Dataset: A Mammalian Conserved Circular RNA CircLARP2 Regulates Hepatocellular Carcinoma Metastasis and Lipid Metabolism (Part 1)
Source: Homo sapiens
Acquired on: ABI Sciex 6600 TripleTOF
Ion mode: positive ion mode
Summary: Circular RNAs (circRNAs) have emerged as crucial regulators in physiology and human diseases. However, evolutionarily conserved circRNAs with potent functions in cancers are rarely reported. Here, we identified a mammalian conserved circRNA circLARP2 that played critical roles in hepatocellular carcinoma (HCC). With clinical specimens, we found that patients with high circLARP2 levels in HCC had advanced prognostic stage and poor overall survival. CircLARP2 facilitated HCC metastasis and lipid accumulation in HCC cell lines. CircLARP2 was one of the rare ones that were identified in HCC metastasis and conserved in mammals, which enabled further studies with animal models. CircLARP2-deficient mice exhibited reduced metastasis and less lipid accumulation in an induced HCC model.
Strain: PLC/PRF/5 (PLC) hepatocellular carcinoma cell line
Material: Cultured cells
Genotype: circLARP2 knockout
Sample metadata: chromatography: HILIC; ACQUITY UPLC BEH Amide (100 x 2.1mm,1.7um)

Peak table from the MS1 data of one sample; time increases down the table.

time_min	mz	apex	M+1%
17.21	673.5176	2.2e6	-
17.22	906.7892	6.5e6	-
17.22	597.4862	4.5e6	54
17.22	1040.9137	4.4e6	-
17.23	869.6971	1.9e7	48
17.23	843.6822	9.9e6	51
17.23	801.6930	8.0e6	69
17.23	897.7194	3.2e6	-
17.24	1684.4589	8.9e6	94
17.24	1658.4440	6.2e6	143
17.24	1710.4748	4.3e6	-
17.24	1632.4298	3.6e6	113
17.24	677.5491	2.8e6	-
17.25	906.8419	1.3e7	48
17.25	1653.4885	1.2e7	103
17.25	1627.4731	8.6e6	67
17.25	1039.9118	6.7e6	-
17.25	893.8349	5.5e6	-
17.25	907.7975	3.0e6	-
17.27	932.8605	1.7e7	71
17.27	905.8285	1.4e7	-
17.27	831.7420	1.4e7	61
17.27	1679.5026	1.4e7	103
17.27	919.8480	9.3e6	-
17.27	495.4398	6.2e6	-
17.27	217.8428	3.5e6	-
17.29	857.7570	1.6e7	54
17.29	521.4555	1.2e7	45
17.29	1705.5191	1.1e7	84
17.29	805.7233	4.8e6	-
17.29	1732.5413	3.8e6	-
17.29	265.2519	3.0e6	-
17.30	958.8749	1.2e7	77
17.30	1498.4068	8.6e6	127
17.30	944.8625	8.1e6	84
17.30	1711.4775	7.4e6	-
17.33	547.4710	1.2e7	46
17.34	1002.8466	3.5e6	-
17.34	1731.5326	3.4e6	-
17.34	1712.4794	3.1e6	-
